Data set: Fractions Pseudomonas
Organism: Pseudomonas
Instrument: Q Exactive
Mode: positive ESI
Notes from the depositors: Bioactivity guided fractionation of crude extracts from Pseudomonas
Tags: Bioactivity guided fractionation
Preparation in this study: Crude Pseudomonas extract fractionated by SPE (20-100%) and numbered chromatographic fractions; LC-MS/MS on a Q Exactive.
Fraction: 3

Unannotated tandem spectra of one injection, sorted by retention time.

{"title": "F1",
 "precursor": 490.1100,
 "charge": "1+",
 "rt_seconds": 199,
 "peak_list": [[203.081,7],[205.043,14],[336.080,100],[350.096,90],[361.088,41],[362.097,28],[364.074,6],[378.090,28],[379.097,14],[458.083,43]]}

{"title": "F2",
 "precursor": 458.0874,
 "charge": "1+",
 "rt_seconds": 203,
 "peak_list": [[144.065,7],[180.048,6],[190.086,6],[205.042,8],[336.080,100],[362.096,11],[392.019,6],[422.028,8],[440.039,40],[458.084,47]]}

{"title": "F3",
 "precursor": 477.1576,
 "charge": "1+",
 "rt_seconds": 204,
 "peak_list": [[120.081,24],[171.149,9],[199.144,7],[205.016,45],[219.149,1],[237.042,100],[279.170,12]]}

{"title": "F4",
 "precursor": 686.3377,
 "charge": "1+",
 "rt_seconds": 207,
 "peak_list": [[293.111,3],[311.120,7],[412.184,10],[440.180,3],[458.190,13],[525.269,7],[553.263,2],[571.273,13],[650.316,3],[668.326,100]]}

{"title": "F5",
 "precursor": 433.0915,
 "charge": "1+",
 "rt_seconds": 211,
 "peak_list": [[137.005,40],[138.009,21],[205.043,20],[206.046,20],[207.039,15],[208.043,100],[209.046,77],[210.037,24],[211.042,22],[415.097,19]]}

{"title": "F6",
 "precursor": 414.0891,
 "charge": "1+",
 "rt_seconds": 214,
 "peak_list": [[137.005,46],[161.071,14],[173.071,13],[178.032,10],[190.032,25],[207.058,9],[208.043,100],[235.169,9],[243.058,10],[414.094,54]]}

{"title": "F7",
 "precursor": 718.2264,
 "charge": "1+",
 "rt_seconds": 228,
 "peak_list": [[120.081,2],[137.006,16],[181.101,1],[205.043,73],[208.043,100],[222.058,2],[275.032,1],[412.077,9],[426.096,2],[444.105,4]]}

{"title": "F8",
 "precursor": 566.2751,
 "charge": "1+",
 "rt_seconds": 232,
 "peak_list": [[157.064,7],[167.086,15],[185.096,7],[195.080,9],[211.111,9],[213.091,100],[221.096,8],[239.106,9],[398.114,9],[495.167,15]]}

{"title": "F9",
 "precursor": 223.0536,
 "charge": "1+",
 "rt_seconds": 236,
 "peak_list": [[86.006,8],[104.016,100],[120.044,24],[165.070,9],[179.085,39],[180.093,11],[181.101,55],[195.117,41],[205.101,17],[223.054,72]]}

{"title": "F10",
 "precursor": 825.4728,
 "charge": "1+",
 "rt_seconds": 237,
 "peak_list": [[84.081,23],[171.112,3],[238.216,13],[266.211,100],[294.206,38],[374.203,3],[825.470,4]]}

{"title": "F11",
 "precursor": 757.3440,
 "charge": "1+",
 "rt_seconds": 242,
 "peak_list": [[141.070,5],[166.077,7],[179.085,6],[181.101,100],[195.117,14],[205.101,3],[223.111,5],[241.122,11],[277.114,27],[297.079,3]]}

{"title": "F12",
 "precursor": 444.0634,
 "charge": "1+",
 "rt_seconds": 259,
 "peak_list": [[120.044,26],[137.005,19],[178.032,37],[205.043,31],[206.027,59],[208.043,47],[221.038,29],[222.022,100],[224.038,82],[408.047,21]]}

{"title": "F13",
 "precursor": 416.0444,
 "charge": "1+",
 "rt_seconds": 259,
 "peak_list": [[137.006,19],[163.021,16],[208.043,33],[209.046,27],[222.022,100],[282.058,16],[283.061,62],[310.071,19],[311.056,15],[416.043,19]]}

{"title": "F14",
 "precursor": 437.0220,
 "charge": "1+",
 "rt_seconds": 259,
 "peak_list": [[121.028,10],[228.008,11],[230.005,7],[230.026,15],[230.996,63],[304.040,6],[349.062,100],[377.056,7],[381.224,9],[437.023,42]]}

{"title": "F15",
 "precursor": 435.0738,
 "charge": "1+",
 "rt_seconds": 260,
 "peak_list": [[121.028,22],[139.001,43],[206.027,22],[208.022,30],[208.042,29],[209.045,29],[210.038,100],[211.041,23],[228.009,54],[417.060,32]]}

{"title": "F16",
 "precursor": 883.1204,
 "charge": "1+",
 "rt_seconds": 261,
 "peak_list": [[228.009,100],[230.024,24],[435.044,25],[453.054,27]]}

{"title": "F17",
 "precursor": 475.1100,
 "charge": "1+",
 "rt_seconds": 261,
 "peak_list": [[120.044,18],[161.071,3],[178.032,15],[190.032,23],[207.059,12],[208.043,100],[233.038,6],[250.064,2],[251.048,37],[268.075,1]]}

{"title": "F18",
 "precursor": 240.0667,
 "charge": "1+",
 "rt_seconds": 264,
 "peak_list": [[81.070,4],[95.085,10],[103.021,7],[120.044,15],[121.028,21],[178.032,7],[190.032,100],[208.043,24],[222.058,14],[240.067,38]]}

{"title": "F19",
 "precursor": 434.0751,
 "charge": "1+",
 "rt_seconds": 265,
 "peak_list": [[137.006,43],[138.009,23],[139.001,33],[206.027,30],[207.030,31],[208.043,98],[209.046,100],[210.037,62],[211.041,59],[416.062,47]]}

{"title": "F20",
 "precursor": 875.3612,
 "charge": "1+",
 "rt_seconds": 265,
 "peak_list": [[311.121,9],[412.182,8],[458.188,15],[485.237,8],[525.269,8],[539.247,4],[571.276,15],[598.321,42],[668.326,100],[875.359,50]]}

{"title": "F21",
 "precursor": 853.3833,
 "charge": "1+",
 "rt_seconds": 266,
 "peak_list": [[190.032,100],[275.122,14],[317.131,19],[345.126,37],[424.133,22],[442.143,37],[543.208,32],[561.215,24],[589.210,26],[684.280,17]]}

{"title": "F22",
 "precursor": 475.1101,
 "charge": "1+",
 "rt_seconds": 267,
 "peak_list": [[120.044,15],[161.071,2],[178.032,13],[190.032,17],[207.059,9],[208.043,100],[233.038,5],[250.065,3],[251.048,24],[354.984,1]]}

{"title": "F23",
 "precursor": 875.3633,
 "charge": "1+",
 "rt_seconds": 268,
 "peak_list": [[311.120,8],[388.184,5],[412.184,7],[458.190,8],[485.243,5],[571.271,15],[598.320,44],[668.326,100],[821.161,5],[875.363,50]]}

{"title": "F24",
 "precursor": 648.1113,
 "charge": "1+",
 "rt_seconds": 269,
 "peak_list": [[208.042,2],[215.032,2],[216.028,35],[234.039,14],[235.042,2],[304.026,3],[377.059,2],[422.067,3],[423.064,100],[441.073,7]]}

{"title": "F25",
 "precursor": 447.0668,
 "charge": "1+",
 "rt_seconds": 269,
 "peak_list": [[120.044,23],[137.005,19],[152.071,100],[178.032,13],[194.027,63],[206.027,18],[208.043,35],[209.046,9],[224.038,6],[365.041,26]]}

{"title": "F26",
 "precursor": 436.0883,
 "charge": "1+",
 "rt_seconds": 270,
 "peak_list": [[120.044,18],[137.005,24],[138.009,14],[139.001,20],[178.032,11],[208.043,91],[209.046,100],[210.037,80],[211.041,71],[418.078,99]]}

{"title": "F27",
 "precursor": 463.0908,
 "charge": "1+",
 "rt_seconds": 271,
 "peak_list": [[121.029,17],[137.005,48],[178.032,55],[190.032,29],[206.027,79],[208.043,100],[220.042,18],[224.038,41],[238.055,26],[431.071,26]]}

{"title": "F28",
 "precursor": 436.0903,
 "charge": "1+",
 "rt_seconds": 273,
 "peak_list": [[120.044,30],[137.005,28],[139.001,19],[178.031,17],[208.043,100],[209.046,97],[210.037,75],[211.041,73],[390.261,20],[418.077,86]]}

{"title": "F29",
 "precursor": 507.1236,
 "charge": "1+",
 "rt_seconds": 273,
 "peak_list": [[120.044,14],[121.028,1],[129.055,2],[178.032,14],[190.032,64],[208.043,100],[222.021,4],[228.009,2],[282.079,93],[300.089,37]]}

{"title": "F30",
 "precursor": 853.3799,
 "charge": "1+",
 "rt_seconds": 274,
 "peak_list": [[190.032,100],[275.121,16],[317.131,15],[345.127,44],[412.132,17],[424.132,16],[442.143,34],[543.205,17],[589.211,20],[607.222,18]]}

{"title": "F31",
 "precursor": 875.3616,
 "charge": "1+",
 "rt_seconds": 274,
 "peak_list": [[311.120,10],[388.185,6],[412.183,10],[458.190,16],[485.236,6],[525.269,12],[571.275,14],[598.321,26],[668.326,100],[875.361,95]]}

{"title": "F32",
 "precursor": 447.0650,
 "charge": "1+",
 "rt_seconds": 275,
 "peak_list": [[120.044,18],[137.005,18],[152.070,15],[178.032,9],[194.027,49],[208.042,18],[213.024,15],[246.004,9],[295.056,17],[365.041,100]]}

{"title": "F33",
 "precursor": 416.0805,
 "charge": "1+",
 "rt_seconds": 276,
 "peak_list": [[120.044,12],[121.048,6],[137.005,29],[138.009,14],[178.032,17],[179.035,9],[208.043,100],[209.046,93],[210.037,4],[416.081,24]]}

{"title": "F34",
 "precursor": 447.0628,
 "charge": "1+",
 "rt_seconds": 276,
 "peak_list": [[120.044,18],[121.028,26],[137.005,30],[152.070,15],[178.032,15],[194.027,47],[208.042,48],[209.046,21],[295.056,72],[365.041,100]]}

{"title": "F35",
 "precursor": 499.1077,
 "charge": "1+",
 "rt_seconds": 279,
 "peak_list": [[161.071,6],[173.071,16],[174.079,9],[190.032,14],[205.043,100],[206.051,12],[207.059,57],[264.000,6],[411.095,12],[439.089,54]]}

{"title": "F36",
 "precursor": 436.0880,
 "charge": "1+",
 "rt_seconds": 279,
 "peak_list": [[120.044,10],[137.005,32],[138.009,16],[139.001,23],[140.004,12],[208.043,93],[209.046,100],[210.037,74],[211.041,72],[418.078,86]]}

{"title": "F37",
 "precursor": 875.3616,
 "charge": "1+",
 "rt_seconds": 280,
 "peak_list": [[388.185,5],[412.183,7],[458.189,12],[501.269,7],[525.268,6],[571.274,13],[598.321,27],[668.327,52],[778.309,6],[875.362,100]]}

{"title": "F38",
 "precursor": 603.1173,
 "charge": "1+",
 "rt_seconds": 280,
 "peak_list": [[112.021,8],[128.983,30],[161.071,10],[173.071,21],[178.032,10],[190.032,14],[231.059,8],[379.056,12],[384.083,15],[603.119,100]]}

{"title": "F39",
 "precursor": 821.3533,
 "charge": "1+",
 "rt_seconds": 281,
 "peak_list": [[86.096,3],[98.990,9],[116.070,4],[120.080,6],[246.022,100],[331.112,6],[359.106,21],[428.127,51],[446.138,11],[575.196,15]]}

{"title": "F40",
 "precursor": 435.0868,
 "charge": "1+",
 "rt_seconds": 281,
 "peak_list": [[120.044,9],[137.005,24],[139.001,18],[178.032,7],[208.043,100],[209.046,25],[210.037,74],[228.009,6],[417.076,50],[435.087,5]]}

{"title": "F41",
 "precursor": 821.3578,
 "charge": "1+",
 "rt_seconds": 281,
 "peak_list": [[86.096,4],[98.990,6],[120.081,6],[246.022,100],[331.110,6],[343.111,5],[359.106,21],[428.127,48],[446.137,11],[575.195,14]]}

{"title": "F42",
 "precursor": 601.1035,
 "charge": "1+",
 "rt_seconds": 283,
 "peak_list": [[190.032,60],[311.030,19],[336.080,38],[348.080,18],[365.041,24],[367.057,14],[394.068,22],[418.067,32],[430.067,32],[601.103,100]]}

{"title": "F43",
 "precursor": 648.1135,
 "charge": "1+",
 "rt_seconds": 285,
 "peak_list": [[173.071,15],[190.032,7],[205.043,8],[207.058,15],[208.042,6],[216.028,46],[222.021,14],[234.040,10],[423.063,100],[441.075,9]]}

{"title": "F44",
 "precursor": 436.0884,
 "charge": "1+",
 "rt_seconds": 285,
 "peak_list": [[120.044,15],[137.005,28],[138.009,13],[139.001,22],[178.032,11],[208.043,95],[209.046,100],[210.037,77],[211.041,71],[418.078,98]]}

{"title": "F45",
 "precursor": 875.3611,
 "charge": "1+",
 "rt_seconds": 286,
 "peak_list": [[311.120,8],[388.185,9],[412.187,14],[458.191,15],[501.268,7],[525.267,12],[571.273,19],[598.320,31],[668.326,100],[875.362,64]]}

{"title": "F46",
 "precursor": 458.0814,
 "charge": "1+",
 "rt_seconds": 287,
 "peak_list": [[137.005,12],[178.032,14],[190.032,28],[205.043,20],[206.027,21],[208.043,60],[220.043,8],[222.022,100],[233.074,12],[408.047,36]]}

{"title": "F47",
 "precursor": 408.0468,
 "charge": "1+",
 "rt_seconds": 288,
 "peak_list": [[132.044,1],[176.016,11],[222.022,100],[408.048,14]]}

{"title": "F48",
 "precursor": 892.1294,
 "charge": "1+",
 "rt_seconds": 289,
 "peak_list": [[208.042,2],[227.986,4],[228.009,100],[230.025,16],[243.020,35],[347.769,2],[435.043,7],[467.074,2],[515.940,2],[594.183,2]]}

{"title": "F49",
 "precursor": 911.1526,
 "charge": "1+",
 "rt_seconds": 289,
 "peak_list": [[181.101,1],[206.027,1],[208.043,2],[228.009,100],[230.025,29],[435.044,15],[467.069,5]]}

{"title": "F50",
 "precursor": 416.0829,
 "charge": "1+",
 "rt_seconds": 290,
 "peak_list": [[120.044,10],[121.048,4],[137.005,32],[138.009,15],[178.032,12],[179.035,7],[208.043,100],[209.046,91],[210.037,4],[416.081,24]]}

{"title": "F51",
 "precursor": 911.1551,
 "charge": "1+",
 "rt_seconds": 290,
 "peak_list": [[206.027,1],[228.009,100],[230.025,25],[435.044,14],[467.069,10]]}

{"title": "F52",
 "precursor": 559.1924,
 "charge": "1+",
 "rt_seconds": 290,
 "peak_list": [[112.021,7],[146.060,2],[158.027,3],[173.071,85],[205.043,2],[231.058,3],[244.084,1],[277.064,100],[309.035,1],[559.193,29]]}

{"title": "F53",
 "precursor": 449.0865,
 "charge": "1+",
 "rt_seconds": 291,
 "peak_list": [[137.006,18],[139.001,44],[208.023,42],[208.042,30],[209.045,30],[210.038,100],[211.041,27],[212.043,18],[224.053,18],[417.061,36]]}

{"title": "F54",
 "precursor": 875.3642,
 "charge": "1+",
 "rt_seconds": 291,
 "peak_list": [[412.182,11],[458.189,18],[539.247,14],[571.273,19],[590.296,12],[598.320,42],[608.304,15],[668.326,90],[857.348,11],[875.361,100]]}

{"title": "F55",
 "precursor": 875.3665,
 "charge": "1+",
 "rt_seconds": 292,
 "peak_list": [[412.185,8],[458.190,11],[539.247,9],[571.274,17],[590.292,11],[598.320,31],[608.305,14],[668.326,72],[857.348,9],[875.361,100]]}

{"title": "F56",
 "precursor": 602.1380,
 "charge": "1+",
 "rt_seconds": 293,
 "peak_list": [[173.071,56],[178.032,9],[190.032,30],[192.047,9],[205.043,11],[207.059,33],[243.058,35],[379.057,20],[396.084,9],[602.135,100]]}

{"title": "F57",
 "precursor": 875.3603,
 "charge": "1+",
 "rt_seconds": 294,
 "peak_list": [[458.187,12],[485.239,5],[525.269,6],[539.246,6],[571.273,13],[590.297,7],[598.320,34],[668.327,84],[857.354,5],[875.359,100]]}

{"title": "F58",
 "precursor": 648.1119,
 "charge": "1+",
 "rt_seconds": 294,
 "peak_list": [[190.032,5],[205.043,5],[208.043,2],[216.028,11],[222.022,6],[224.017,2],[233.043,6],[234.039,100],[423.064,26],[441.076,11]]}

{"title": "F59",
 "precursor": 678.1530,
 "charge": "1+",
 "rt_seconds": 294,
 "peak_list": [[190.032,38],[205.043,39],[220.043,100],[222.022,60],[256.054,15],[392.051,18],[394.068,15],[408.046,33],[419.062,20],[596.087,30]]}

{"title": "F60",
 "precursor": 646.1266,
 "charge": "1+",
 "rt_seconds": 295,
 "peak_list": [[173.071,10],[190.032,38],[205.043,47],[207.059,19],[220.043,15],[222.022,100],[408.047,25],[410.062,14],[439.035,16],[597.071,8]]}

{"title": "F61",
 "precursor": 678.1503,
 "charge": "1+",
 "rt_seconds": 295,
 "peak_list": [[190.032,27],[205.043,30],[220.043,100],[222.022,28],[256.053,10],[392.052,14],[394.068,9],[408.046,18],[419.063,8],[596.088,17]]}

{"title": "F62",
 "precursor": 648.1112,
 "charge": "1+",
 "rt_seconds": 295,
 "peak_list": [[190.032,1],[204.028,2],[205.041,3],[208.043,1],[216.028,10],[222.022,2],[233.043,6],[234.039,100],[423.064,22],[441.074,47]]}

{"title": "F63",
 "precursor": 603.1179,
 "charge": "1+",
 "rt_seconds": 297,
 "peak_list": [[128.983,12],[173.071,27],[178.032,42],[190.032,18],[207.058,14],[216.048,10],[220.043,9],[222.004,11],[336.080,11],[603.120,100]]}

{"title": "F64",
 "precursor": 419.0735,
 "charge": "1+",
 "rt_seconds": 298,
 "peak_list": [[120.044,10],[128.983,20],[178.032,13],[190.032,53],[208.043,10],[209.046,7],[210.037,18],[265.046,10],[367.057,100],[385.067,48]]}

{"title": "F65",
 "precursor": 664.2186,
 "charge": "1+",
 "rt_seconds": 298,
 "peak_list": [[112.021,23],[188.071,38],[190.032,26],[205.043,61],[231.058,31],[322.146,24],[360.080,28],[614.179,22],[632.188,100],[664.217,29]]}

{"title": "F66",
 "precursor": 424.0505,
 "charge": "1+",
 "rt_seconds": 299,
 "peak_list": [[150.037,3],[176.016,3],[178.032,80],[201.021,1],[222.022,25],[247.027,100],[392.058,1]]}

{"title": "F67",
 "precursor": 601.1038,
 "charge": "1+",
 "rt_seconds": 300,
 "peak_list": [[190.032,72],[205.043,31],[208.042,15],[311.029,16],[336.080,18],[365.041,72],[394.067,31],[418.068,24],[430.067,29],[601.103,100]]}

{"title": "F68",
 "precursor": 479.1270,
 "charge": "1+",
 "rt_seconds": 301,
 "peak_list": [[143.085,2],[181.101,4],[206.027,2],[207.030,1],[263.013,98],[264.021,15],[350.022,2],[429.006,2],[461.113,2],[479.128,100]]}

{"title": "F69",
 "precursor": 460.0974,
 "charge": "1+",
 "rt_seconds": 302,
 "peak_list": [[120.044,18],[178.032,85],[190.032,82],[208.043,100],[223.993,32],[272.988,30],[349.020,41],[392.025,25],[416.189,26],[428.002,55]]}

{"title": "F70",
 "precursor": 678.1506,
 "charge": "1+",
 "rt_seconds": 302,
 "peak_list": [[190.032,24],[205.043,33],[207.059,11],[220.043,100],[222.022,36],[392.052,16],[394.068,8],[408.046,23],[419.063,7],[596.087,15]]}

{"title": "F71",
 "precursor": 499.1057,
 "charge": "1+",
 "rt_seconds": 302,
 "peak_list": [[173.071,8],[174.079,9],[178.032,8],[190.032,45],[205.043,100],[206.051,11],[207.059,66],[208.042,13],[394.068,22],[439.088,54]]}

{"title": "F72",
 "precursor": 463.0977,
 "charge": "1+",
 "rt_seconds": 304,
 "peak_list": [[86.060,69],[103.021,29],[120.048,56],[121.028,100],[178.032,22],[206.028,32],[208.043,21],[222.004,30],[275.031,26],[293.041,91]]}

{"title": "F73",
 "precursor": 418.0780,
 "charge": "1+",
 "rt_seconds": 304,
 "peak_list": [[120.044,21],[137.005,27],[138.009,16],[139.001,22],[140.004,11],[208.043,92],[209.046,100],[210.037,81],[211.041,75],[418.078,54]]}

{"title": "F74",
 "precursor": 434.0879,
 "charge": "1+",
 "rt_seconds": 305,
 "peak_list": [[120.044,8],[137.006,27],[138.009,12],[178.032,15],[179.036,7],[208.043,100],[209.046,85],[210.038,7],[211.041,7],[416.081,38]]}

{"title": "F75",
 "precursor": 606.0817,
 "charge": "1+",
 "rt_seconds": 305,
 "peak_list": [[114.967,2],[121.028,3],[205.043,1],[222.004,1],[234.004,48],[247.054,2],[261.999,14],[353.041,1],[381.036,100]]}

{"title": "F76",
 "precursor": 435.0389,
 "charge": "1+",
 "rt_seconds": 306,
 "peak_list": [[120.044,15],[178.032,22],[180.027,15],[196.043,10],[206.027,14],[208.043,22],[210.037,14],[228.009,100],[230.024,22],[417.076,9]]}

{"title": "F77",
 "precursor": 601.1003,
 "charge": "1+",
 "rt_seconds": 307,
 "peak_list": [[143.086,39],[190.032,99],[205.043,30],[282.058,24],[336.080,49],[365.041,78],[367.057,28],[394.068,38],[430.068,24],[601.103,100]]}

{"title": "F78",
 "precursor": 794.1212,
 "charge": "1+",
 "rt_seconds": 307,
 "peak_list": [[137.006,23],[190.032,22],[205.043,75],[208.043,100],[230.027,18],[231.059,9],[236.020,21],[275.030,13],[383.052,34],[412.078,91]]}

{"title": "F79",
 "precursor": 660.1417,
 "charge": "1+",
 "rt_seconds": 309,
 "peak_list": [[190.032,14],[192.048,3],[205.043,6],[220.043,100],[258.070,3],[275.030,3],[365.042,3],[392.052,22],[394.068,9],[596.088,16]]}

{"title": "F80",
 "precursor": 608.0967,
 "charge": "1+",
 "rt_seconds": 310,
 "peak_list": [[116.983,12],[120.044,13],[121.028,8],[190.032,43],[206.027,10],[208.043,6],[230.027,17],[236.020,56],[264.014,7],[383.052,100]]}

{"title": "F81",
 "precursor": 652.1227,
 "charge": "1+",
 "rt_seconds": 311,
 "peak_list": [[137.006,37],[163.021,16],[178.032,20],[190.032,28],[206.027,26],[208.043,100],[282.058,87],[310.053,26],[344.040,12],[413.062,19]]}

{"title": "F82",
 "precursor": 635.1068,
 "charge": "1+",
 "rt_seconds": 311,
 "peak_list": [[137.006,24],[178.032,14],[190.032,23],[205.043,100],[206.027,48],[208.043,87],[217.043,13],[393.060,29],[394.069,13],[410.062,19]]}

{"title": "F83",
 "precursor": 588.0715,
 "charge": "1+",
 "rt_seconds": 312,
 "peak_list": [[190.032,12],[208.043,16],[234.004,100],[261.999,12],[281.092,16],[282.058,26],[309.069,26],[327.079,22],[381.036,10],[588.071,10]]}

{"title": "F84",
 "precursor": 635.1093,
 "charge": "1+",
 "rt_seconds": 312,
 "peak_list": [[137.006,27],[178.032,16],[190.032,29],[205.043,100],[206.027,53],[208.043,92],[217.043,14],[393.061,26],[394.069,18],[410.062,17]]}

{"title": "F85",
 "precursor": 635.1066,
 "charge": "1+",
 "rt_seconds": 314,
 "peak_list": [[137.006,24],[178.032,15],[190.032,21],[205.043,100],[206.027,51],[208.043,75],[217.043,14],[393.060,20],[394.069,15],[410.062,17]]}

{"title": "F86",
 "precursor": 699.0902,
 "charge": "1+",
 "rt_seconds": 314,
 "peak_list": [[137.006,22],[190.032,18],[208.043,51],[272.988,38],[349.020,44],[367.057,90],[384.997,17],[392.026,27],[428.002,100],[460.028,41]]}

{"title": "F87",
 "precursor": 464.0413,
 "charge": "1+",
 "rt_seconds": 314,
 "peak_list": [[120.044,7],[178.032,10],[190.032,100],[192.027,7],[206.027,4],[208.043,8],[368.044,4],[394.041,12],[396.039,14],[432.015,25]]}

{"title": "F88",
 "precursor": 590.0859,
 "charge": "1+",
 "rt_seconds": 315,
 "peak_list": [[116.983,54],[120.044,46],[137.006,38],[190.032,31],[208.043,100],[234.004,30],[236.020,52],[282.058,64],[327.079,32],[590.086,40]]}

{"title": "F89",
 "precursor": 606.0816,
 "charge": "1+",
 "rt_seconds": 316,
 "peak_list": [[178.032,6],[190.032,8],[205.043,7],[208.043,14],[234.004,40],[247.054,8],[261.999,11],[315.025,6],[381.036,100],[382.044,11]]}

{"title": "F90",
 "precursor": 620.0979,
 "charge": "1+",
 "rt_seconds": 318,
 "peak_list": [[137.005,32],[191.040,10],[208.043,65],[222.058,10],[230.027,14],[234.004,40],[235.012,30],[261.999,12],[381.036,81],[382.044,100]]}

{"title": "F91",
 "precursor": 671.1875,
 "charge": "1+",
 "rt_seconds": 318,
 "peak_list": [[137.006,9],[141.070,6],[166.078,10],[179.085,9],[181.101,100],[195.117,17],[206.027,10],[208.043,32],[241.122,6],[413.062,7]]}

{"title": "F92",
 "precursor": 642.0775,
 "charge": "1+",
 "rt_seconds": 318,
 "peak_list": [[190.032,24],[205.043,17],[207.059,8],[208.043,10],[222.022,54],[230.025,26],[403.018,100],[404.026,23],[405.035,8],[408.047,11]]}

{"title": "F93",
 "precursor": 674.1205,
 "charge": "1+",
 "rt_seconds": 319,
 "peak_list": [[176.016,8],[181.101,27],[182.105,16],[190.032,42],[205.043,36],[207.059,15],[222.022,100],[408.047,26],[410.062,18],[614.098,8]]}

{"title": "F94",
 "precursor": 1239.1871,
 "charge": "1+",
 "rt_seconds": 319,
 "peak_list": [[137.005,14],[191.040,3],[208.043,49],[222.058,4],[230.027,3],[234.003,15],[235.012,12],[261.998,4],[381.036,80],[382.044,100]]}

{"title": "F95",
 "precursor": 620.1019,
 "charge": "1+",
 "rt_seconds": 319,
 "peak_list": [[137.005,25],[190.032,21],[191.039,18],[208.043,66],[230.027,11],[234.004,30],[235.012,24],[381.036,75],[382.044,100],[395.072,16]]}

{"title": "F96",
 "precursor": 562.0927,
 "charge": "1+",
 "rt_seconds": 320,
 "peak_list": [[120.044,3],[137.005,3],[163.021,7],[178.032,8],[180.048,40],[282.058,11],[365.041,100],[366.049,8],[383.052,19],[562.092,3]]}

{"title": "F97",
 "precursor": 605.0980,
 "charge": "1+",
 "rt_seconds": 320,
 "peak_list": [[190.032,100],[205.043,19],[207.059,13],[208.043,17],[217.043,11],[234.004,20],[236.020,13],[261.999,21],[281.041,17],[394.068,31]]}

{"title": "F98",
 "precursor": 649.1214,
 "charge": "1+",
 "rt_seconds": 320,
 "peak_list": [[137.005,27],[178.032,17],[190.032,43],[205.043,100],[206.027,48],[208.043,83],[217.043,22],[393.061,20],[394.068,22],[410.063,20]]}

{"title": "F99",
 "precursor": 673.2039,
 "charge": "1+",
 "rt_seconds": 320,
 "peak_list": [[137.006,6],[141.070,6],[166.078,9],[179.085,10],[181.101,100],[195.117,19],[208.043,36],[223.112,5],[241.122,8],[415.078,11]]}

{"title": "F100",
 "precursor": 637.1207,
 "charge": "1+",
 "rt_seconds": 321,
 "peak_list": [[137.006,32],[178.032,20],[190.032,31],[191.040,28],[205.043,21],[206.027,44],[208.043,100],[209.046,21],[414.094,15],[601.103,22]]}

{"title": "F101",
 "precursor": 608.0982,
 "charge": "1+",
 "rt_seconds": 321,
 "peak_list": [[116.983,9],[120.044,10],[121.028,9],[178.032,7],[190.032,39],[206.027,9],[230.027,15],[236.020,50],[264.014,7],[383.052,100]]}

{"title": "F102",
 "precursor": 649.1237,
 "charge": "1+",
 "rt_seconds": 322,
 "peak_list": [[137.005,23],[190.032,40],[191.039,13],[205.043,100],[206.027,55],[208.043,89],[217.043,21],[393.060,26],[394.068,19],[410.063,21]]}

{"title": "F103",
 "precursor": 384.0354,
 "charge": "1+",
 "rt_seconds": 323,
 "peak_list": [[116.963,8],[120.044,2],[234.004,3],[235.007,6],[235.999,48],[237.003,68],[263.994,10],[264.997,17],[356.040,2],[384.036,100]]}

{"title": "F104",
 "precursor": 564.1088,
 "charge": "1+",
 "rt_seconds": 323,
 "peak_list": [[128.983,19],[178.032,52],[179.040,10],[180.048,62],[190.032,29],[208.043,46],[265.046,18],[282.058,12],[367.057,84],[385.067,100]]}

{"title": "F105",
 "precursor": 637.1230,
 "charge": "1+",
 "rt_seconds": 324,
 "peak_list": [[137.005,29],[178.032,32],[190.032,53],[191.040,29],[205.043,20],[206.027,42],[207.058,13],[208.043,100],[414.095,27],[601.104,18]]}

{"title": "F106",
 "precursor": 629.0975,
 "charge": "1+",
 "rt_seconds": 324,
 "peak_list": [[176.016,13],[178.032,7],[190.032,39],[208.043,17],[220.043,35],[222.022,100],[222.059,9],[393.036,16],[408.047,16],[597.072,18]]}

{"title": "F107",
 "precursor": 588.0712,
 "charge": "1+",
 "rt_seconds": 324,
 "peak_list": [[137.006,26],[191.040,11],[202.032,9],[208.043,57],[230.027,15],[234.004,41],[235.012,29],[261.999,13],[381.036,88],[382.044,100]]}

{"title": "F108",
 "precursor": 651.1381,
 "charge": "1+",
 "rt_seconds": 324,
 "peak_list": [[137.005,31],[178.032,27],[190.032,55],[191.040,35],[205.043,28],[206.027,52],[208.043,100],[396.084,20],[414.094,28],[601.103,35]]}

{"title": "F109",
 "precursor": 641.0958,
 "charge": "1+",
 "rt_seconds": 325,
 "peak_list": [[208.043,9],[227.025,16],[230.025,25],[265.040,100],[298.020,29],[416.048,7],[417.057,77],[418.066,24],[623.085,23],[641.095,39]]}

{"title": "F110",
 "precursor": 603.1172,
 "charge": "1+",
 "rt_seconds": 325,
 "peak_list": [[120.044,16],[137.006,18],[178.032,65],[190.032,100],[208.043,47],[246.058,15],[379.057,43],[396.085,16],[397.067,23],[603.119,85]]}

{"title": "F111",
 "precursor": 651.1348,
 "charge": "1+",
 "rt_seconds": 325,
 "peak_list": [[137.006,29],[178.032,20],[190.032,54],[191.040,18],[205.043,27],[206.027,41],[208.043,100],[395.050,12],[412.078,15],[601.102,14]]}

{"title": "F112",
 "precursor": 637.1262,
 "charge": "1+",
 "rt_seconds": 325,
 "peak_list": [[137.006,25],[178.032,34],[190.032,70],[191.040,25],[205.043,24],[206.027,29],[208.043,100],[365.042,72],[396.084,19],[601.102,22]]}

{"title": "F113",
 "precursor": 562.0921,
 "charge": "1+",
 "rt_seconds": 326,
 "peak_list": [[178.032,100],[190.032,6],[204.048,8],[236.020,9],[260.020,12],[272.020,8],[306.007,7],[366.050,7],[367.057,53],[562.092,43]]}

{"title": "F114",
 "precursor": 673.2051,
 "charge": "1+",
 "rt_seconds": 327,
 "peak_list": [[141.070,5],[166.078,8],[167.086,5],[178.032,4],[179.085,10],[181.101,100],[195.117,21],[208.043,27],[223.112,8],[241.122,15]]}

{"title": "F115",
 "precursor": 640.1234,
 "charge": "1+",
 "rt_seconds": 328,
 "peak_list": [[120.044,17],[137.005,2],[178.032,15],[190.032,3],[208.043,78],[226.053,100],[407.269,1],[439.296,1]]}

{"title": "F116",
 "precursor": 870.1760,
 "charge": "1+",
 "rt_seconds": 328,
 "peak_list": [[137.006,10],[190.032,20],[191.040,27],[208.043,21],[274.023,31],[392.052,14],[393.060,100],[394.068,42],[395.052,10],[599.087,32]]}

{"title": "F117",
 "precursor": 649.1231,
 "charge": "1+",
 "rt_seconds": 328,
 "peak_list": [[137.005,21],[190.032,23],[191.040,16],[205.043,100],[206.027,50],[208.043,76],[217.043,19],[274.022,15],[393.060,33],[410.062,19]]}

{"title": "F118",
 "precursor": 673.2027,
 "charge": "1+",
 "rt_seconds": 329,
 "peak_list": [[141.070,4],[165.070,4],[166.078,8],[167.086,5],[179.085,9],[181.101,100],[195.117,22],[208.043,18],[223.112,10],[241.122,18]]}
